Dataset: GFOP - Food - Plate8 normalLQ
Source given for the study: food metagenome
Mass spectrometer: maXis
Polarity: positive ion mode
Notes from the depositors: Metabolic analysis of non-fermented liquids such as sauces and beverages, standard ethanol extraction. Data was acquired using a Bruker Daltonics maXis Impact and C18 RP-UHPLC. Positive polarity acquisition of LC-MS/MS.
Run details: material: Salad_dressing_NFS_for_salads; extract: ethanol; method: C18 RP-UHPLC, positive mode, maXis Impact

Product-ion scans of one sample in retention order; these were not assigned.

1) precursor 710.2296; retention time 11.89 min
323.289 97
365.107 170
366.106 95
380.232 70
409.265 82
607.385 82
613.406 75
707.506 102
708.525 109
710.229 999

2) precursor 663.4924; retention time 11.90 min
323.294 28
333.187 39
365.108 27
389.213 14
522.370 19
522.865 15
659.518 15
660.511 47
661.488 29
663.490 999

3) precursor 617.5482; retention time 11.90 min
365.104 95
455.992 38
475.995 40
477.991 93
540.010 266
558.021 107
614.976 44
615.485 389
615.582 552
617.549 999

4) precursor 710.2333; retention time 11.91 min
323.297 110
365.107 341
366.108 93
468.298 69
495.261 70
576.892 65
707.492 73
707.528 72
708.521 100
710.227 999

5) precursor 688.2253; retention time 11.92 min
365.105 53
496.323 51
671.119 52
685.439 332
685.503 906
686.005 999
686.117 315
686.449 562
686.510 545
688.216 423

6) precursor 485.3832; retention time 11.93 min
203.054 30
280.997 25
485.383 999

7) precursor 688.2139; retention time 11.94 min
365.097 61
409.266 49
544.876 51
685.447 293
685.505 999
686.007 875
686.113 500
686.451 577
686.507 568
688.217 548

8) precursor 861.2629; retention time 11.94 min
117.090 44
438.291 57
438.787 47
467.308 77
496.329 45
525.348 37
554.381 57
583.385 36
816.555 45
861.263 999

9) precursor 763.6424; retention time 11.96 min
240.229 9
365.108 10
481.388 9
746.754 12
746.999 8
760.057 10
760.554 14
760.649 7
761.577 34
763.644 999

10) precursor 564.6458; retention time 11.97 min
135.002 6
365.111 10
366.418 6
368.419 10
396.454 7
397.457 7
561.411 10
561.525 115
562.527 23
564.645 999

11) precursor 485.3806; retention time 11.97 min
365.107 31
485.382 999

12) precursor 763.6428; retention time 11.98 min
240.233 8
241.237 7
365.106 6
481.387 13
554.371 7
746.749 11
760.062 14
760.553 6
761.575 29
763.642 999

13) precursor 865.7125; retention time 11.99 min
861.264 25
861.595 112
861.930 197
862.267 107
862.599 50
863.578 69
863.650 33
863.826 54
864.077 51
865.713 999

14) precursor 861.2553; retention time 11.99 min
186.123 33
271.262 31
323.293 61
467.308 43
467.809 30
525.353 36
525.855 28
554.873 37
583.395 35
861.260 999

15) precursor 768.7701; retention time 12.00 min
365.106 75
554.369 47
764.645 245
765.652 999
766.569 79
766.653 242
767.024 37
767.068 36
768.766 414

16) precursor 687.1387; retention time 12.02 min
365.104 46
438.287 52
525.351 47
615.500 61
616.504 94
684.257 45
684.455 66
685.439 268
685.505 470
687.134 999

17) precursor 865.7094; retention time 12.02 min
861.600 92
861.934 185
862.263 109
862.598 56
862.941 18
863.578 45
863.640 37
863.826 58
864.088 32
865.711 999

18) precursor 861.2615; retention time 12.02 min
117.089 40
157.123 34
271.267 46
323.294 62
438.284 53
496.330 46
525.351 44
554.378 48
612.408 35
861.260 999

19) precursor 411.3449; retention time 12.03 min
410.451 45
410.475 50
411.345 999
411.469 39

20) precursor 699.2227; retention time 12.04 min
365.105 118
583.388 52
591.375 46
641.510 59
695.611 52
695.656 143
695.860 45
696.070 72
696.628 73
699.223 999

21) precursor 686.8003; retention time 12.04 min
380.246 71
380.740 66
409.270 84
467.309 111
525.351 71
679.465 75
684.052 120
684.257 98
684.456 129
686.799 999

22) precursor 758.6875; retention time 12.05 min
169.197 177
227.235 226
240.233 450
285.282 129
323.293 999
324.298 353
481.392 140
746.765 171
747.003 131
758.692 180

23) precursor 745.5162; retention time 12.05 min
117.091 613
175.131 840
365.111 656
525.349 632
526.350 607
547.373 748
628.894 858
687.138 999
742.691 785
743.543 650

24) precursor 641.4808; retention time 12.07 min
365.101 68
366.110 45
639.406 62
641.478 999

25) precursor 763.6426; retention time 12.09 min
240.233 7
481.384 13
482.394 5
746.757 5
747.005 6
760.055 10
761.573 18
763.643 999

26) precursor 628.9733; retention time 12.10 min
240.235 34
297.283 35
365.108 91
626.441 38
628.968 999

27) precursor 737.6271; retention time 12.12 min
323.293 11
365.103 20
431.280 12
481.388 22
734.545 32
735.496 155
735.749 263
735.853 10
735.997 256
737.626 999

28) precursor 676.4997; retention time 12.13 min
615.488 67
673.520 601
674.001 61
674.527 245
676.501 999

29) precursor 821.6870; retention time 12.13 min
365.103 32
805.049 14
805.293 22
805.786 20
818.094 15
818.612 19
819.085 26
819.615 56
820.106 15
821.684 999

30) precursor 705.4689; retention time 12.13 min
365.105 350
641.511 238
688.217 152
688.471 88
690.794 102
701.858 105
702.015 193
702.524 158
703.530 999
705.464 943

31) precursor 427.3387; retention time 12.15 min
387.234 17
425.358 25
427.340 999

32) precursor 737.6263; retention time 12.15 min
186.124 15
365.107 26
438.273 15
724.993 16
734.549 51
735.496 299
735.747 430
735.827 24
735.998 425
737.626 999

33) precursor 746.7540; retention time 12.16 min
233.176 32
365.104 36
426.936 31
467.307 34
583.391 53
612.414 32
612.922 35
744.530 102
745.063 37
746.754 999

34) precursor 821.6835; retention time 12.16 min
365.112 19
783.772 29
805.041 28
805.293 32
805.537 37
818.098 19
818.590 24
819.099 26
819.621 79
821.685 999

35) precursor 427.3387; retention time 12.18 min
365.104 48
425.286 30
425.358 29
427.339 999

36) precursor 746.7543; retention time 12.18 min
365.106 49
438.291 42
496.833 66
512.323 43
743.540 55
744.509 42
744.551 46
744.842 45
745.051 74
746.752 999

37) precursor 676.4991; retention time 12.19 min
365.105 80
536.378 46
673.472 73
673.520 508
674.520 246
674.809 56
676.503 999

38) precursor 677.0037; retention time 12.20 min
365.116 122
536.390 71
641.481 81
673.525 387
674.518 275
675.041 99
675.496 503
676.999 999

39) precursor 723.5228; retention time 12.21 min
297.278 196
333.186 95
365.108 248
438.293 116
685.434 204
720.532 245
720.610 103
721.247 112
721.497 251
721.631 999

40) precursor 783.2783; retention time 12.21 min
746.501 98
747.011 74
779.603 95
779.781 102
780.020 175
780.519 74
780.568 119
781.051 100
781.563 95
783.278 999

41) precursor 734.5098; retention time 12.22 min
365.103 329
377.208 321
403.242 339
419.229 267
519.339 280
699.475 270
731.493 254
731.570 999
732.248 318
732.568 478

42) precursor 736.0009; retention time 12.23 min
99.081 47
323.295 95
374.229 45
377.214 77
490.312 43
519.836 43
724.481 60
732.569 50
733.546 282
735.998 999

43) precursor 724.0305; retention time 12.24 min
365.103 71
377.215 56
685.434 92
686.438 76
721.468 76
721.635 392
722.073 163
722.269 59
722.478 103
724.034 999

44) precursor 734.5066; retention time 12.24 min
333.187 188
365.108 377
380.248 216
431.270 172
438.293 192
438.796 170
525.355 168
583.385 240
731.562 999
732.560 566

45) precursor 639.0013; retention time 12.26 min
289.162 528
323.296 898
365.112 999
500.860 522

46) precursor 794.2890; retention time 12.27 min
365.101 67
731.609 49
757.512 90
758.254 62
783.269 68
790.666 406
791.587 157
791.666 272
792.594 162
794.285 999

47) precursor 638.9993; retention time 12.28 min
85.103 351
257.247 303
283.263 307
289.160 286
323.295 424
365.109 999
500.344 544

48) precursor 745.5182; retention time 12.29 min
446.289 999
467.309 881
496.324 805
583.902 652
670.450 659
724.975 693
725.488 700
742.299 978
742.491 797
742.707 971

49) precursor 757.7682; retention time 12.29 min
240.233 440
323.293 401
324.291 144
365.111 103
496.836 70
520.424 125
554.876 77
755.459 74
755.644 83
757.761 999

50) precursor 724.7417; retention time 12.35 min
365.103 76
467.318 59
583.392 59
685.436 81
721.535 73
721.632 230
722.074 51
722.533 78
722.638 86
724.740 999

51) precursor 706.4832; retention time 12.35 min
365.110 227
366.102 80
687.961 74
703.029 163
703.533 519
704.263 81
704.476 104
704.533 244
704.859 66
706.484 999

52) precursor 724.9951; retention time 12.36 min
467.308 54
475.301 57
685.434 102
709.466 51
721.529 65
721.634 168
722.539 95
722.633 122
723.045 71
724.992 999

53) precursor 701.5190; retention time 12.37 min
365.107 110
687.960 77
688.469 56
698.515 70
698.978 224
699.221 447
699.473 263
699.726 177
699.979 128
701.517 999

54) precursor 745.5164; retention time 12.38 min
409.268 386
525.346 436
554.369 420
583.400 494
724.740 366
724.993 671
742.488 864
742.691 999
742.892 663
743.103 556

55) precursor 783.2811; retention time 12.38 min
240.235 53
268.266 98
365.108 75
656.950 62
746.511 72
747.013 75
779.520 56
779.574 84
780.695 68
783.277 999

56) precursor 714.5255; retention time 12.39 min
333.192 71
365.106 108
377.218 51
699.233 63
711.392 50
711.531 46
713.006 45
714.526 999

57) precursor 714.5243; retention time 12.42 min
323.300 39
333.189 43
365.108 47
377.208 66
573.907 30
711.424 44
711.523 30
712.485 30
712.998 29
714.525 999

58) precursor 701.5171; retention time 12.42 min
365.107 124
688.218 55
688.476 53
698.456 73
698.968 177
699.226 201
699.472 271
699.727 162
699.964 74
701.520 999

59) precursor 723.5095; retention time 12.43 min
438.285 221
554.872 203
649.413 195
685.433 339
700.469 193
709.484 248
720.526 499
721.511 248
721.633 999
721.875 195

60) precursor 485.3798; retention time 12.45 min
485.383 999

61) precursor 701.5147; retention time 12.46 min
365.104 95
377.210 41
688.721 35
698.430 41
698.970 98
699.226 193
699.488 153
699.721 115
699.972 70
701.518 999

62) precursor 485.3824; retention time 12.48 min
485.382 999

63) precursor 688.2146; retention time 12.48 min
524.344 39
685.437 114
685.506 85
685.995 64
686.110 47
686.443 101
686.517 65
686.656 67
688.217 999

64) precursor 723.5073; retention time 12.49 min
438.293 202
513.680 158
671.453 206
685.433 190
720.535 443
720.625 257
721.016 183
721.428 158
721.527 367
721.631 999

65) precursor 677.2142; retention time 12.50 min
365.107 99
460.294 68
489.323 60
641.444 72
673.528 225
674.528 359
675.502 433
675.594 300
677.215 999

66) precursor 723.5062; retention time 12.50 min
351.228 274
365.107 402
555.869 264
583.390 527
613.406 343
685.436 458
720.536 659
720.625 735
721.535 692
721.639 999

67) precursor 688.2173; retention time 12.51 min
365.103 80
453.294 77
489.328 55
540.348 69
685.434 168
686.006 60
686.446 143
686.510 77
686.652 53
688.220 999

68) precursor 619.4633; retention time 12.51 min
415.973 124
455.989 187
475.996 220
477.987 361
540.006 730
541.005 118
558.015 269
616.485 430
617.453 197
619.464 999

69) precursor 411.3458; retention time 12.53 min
410.465 55
411.346 999

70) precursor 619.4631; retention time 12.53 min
331.955 63
415.968 115
455.986 131
475.994 165
477.990 333
540.005 797
558.017 286
616.481 270
617.471 235
619.463 999

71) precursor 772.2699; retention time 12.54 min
365.104 130
735.499 90
735.747 81
735.995 62
768.911 64
769.080 54
769.384 50
769.500 56
770.388 52
772.269 999

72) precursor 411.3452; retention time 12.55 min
411.269 28
411.345 999

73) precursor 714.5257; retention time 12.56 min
323.295 39
333.189 33
365.099 17
377.218 37
433.244 20
573.392 23
711.431 21
711.628 22
712.438 20
714.525 999

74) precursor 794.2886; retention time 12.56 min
365.098 74
554.372 62
750.508 59
783.027 72
790.659 141
791.587 381
791.653 90
792.593 154
792.649 71
794.282 999

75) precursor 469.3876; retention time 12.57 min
466.535 266
467.537 96
469.388 999

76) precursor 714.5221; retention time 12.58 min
272.196 19
289.163 19
323.298 41
333.189 26
573.395 18
711.427 22
711.626 16
712.452 18
713.017 20
714.526 999

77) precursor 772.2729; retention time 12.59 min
240.230 68
365.109 145
366.113 55
735.743 90
736.014 57
736.499 71
742.689 48
769.371 62
769.511 50
772.270 999

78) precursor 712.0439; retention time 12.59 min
133.081 123
177.109 98
272.194 106
323.294 152
333.186 172
365.108 185
377.210 176
417.274 106
708.619 101
709.629 999

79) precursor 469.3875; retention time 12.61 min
466.535 368
467.492 41
467.535 186
469.386 999

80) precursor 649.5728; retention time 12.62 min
365.111 25
646.495 115
647.439 32
647.505 55
647.757 32
649.575 999

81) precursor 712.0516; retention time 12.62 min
117.092 176
323.293 412
333.186 161
365.100 287
377.219 304
487.320 173
573.390 237
709.510 171
709.625 999
710.007 226

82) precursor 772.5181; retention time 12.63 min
365.107 188
735.506 60
735.768 62
736.240 58
736.509 57
768.918 47
770.393 55
772.519 999

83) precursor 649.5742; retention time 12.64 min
365.107 19
646.498 70
647.442 16
647.500 32
649.574 999

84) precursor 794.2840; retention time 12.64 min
365.104 77
467.304 64
554.362 52
761.511 76
783.528 63
790.556 64
791.580 299
791.721 60
792.584 141
794.287 999

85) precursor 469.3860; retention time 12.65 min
466.535 425
467.534 107
469.385 999

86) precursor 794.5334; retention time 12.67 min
297.280 52
365.105 104
392.892 43
612.428 52
612.911 54
641.922 50
692.967 42
791.587 264
792.580 102
794.534 999

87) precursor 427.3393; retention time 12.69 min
203.057 26
365.109 23
387.238 18
425.356 32
427.341 999

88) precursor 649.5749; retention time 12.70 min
365.102 10
365.300 8
393.336 18
394.336 8
619.478 8
646.489 28
647.419 9
647.486 27
649.575 999

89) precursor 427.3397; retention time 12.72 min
425.289 15
427.339 999

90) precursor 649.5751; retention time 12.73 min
365.109 13
393.335 20
646.500 30
647.493 22
647.561 9
649.574 999

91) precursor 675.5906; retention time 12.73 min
297.284 14
365.109 10
393.334 15
467.315 9
605.381 11
605.914 10
672.013 16
672.508 13
673.519 80
675.590 999

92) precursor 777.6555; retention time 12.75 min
365.105 68
366.112 24
761.265 37
761.515 36
773.044 29
774.568 41
775.066 107
775.585 192
776.073 35
777.657 999

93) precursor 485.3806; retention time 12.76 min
485.382 999

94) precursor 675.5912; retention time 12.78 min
297.280 12
333.192 5
365.115 7
393.334 23
489.338 5
605.401 6
673.521 44
675.590 999

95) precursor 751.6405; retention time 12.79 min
495.400 22
713.989 26
714.532 22
735.498 19
735.997 33
736.257 21
748.557 46
749.539 31
750.013 55
751.642 999

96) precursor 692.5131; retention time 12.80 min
289.171 21
333.189 53
365.105 20
677.197 19
689.448 21
689.519 200
690.521 80
692.514 999

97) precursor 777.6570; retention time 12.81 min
365.107 25
761.019 15
761.253 29
761.518 21
761.766 20
762.023 13
774.568 35
775.062 69
775.578 77
777.659 999

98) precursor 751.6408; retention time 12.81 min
365.100 21
713.483 21
714.522 33
735.745 25
736.000 19
748.555 49
749.020 18
749.544 52
750.009 88
751.642 999

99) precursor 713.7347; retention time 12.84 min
323.295 84
377.216 56
402.258 45
467.309 48
573.385 59
583.391 42
641.430 54
643.527 95
710.635 48
713.732 999

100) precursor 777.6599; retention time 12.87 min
365.101 18
761.012 31
761.258 18
761.516 34
761.763 12
774.565 80
775.065 80
775.575 47
776.074 15
777.657 999
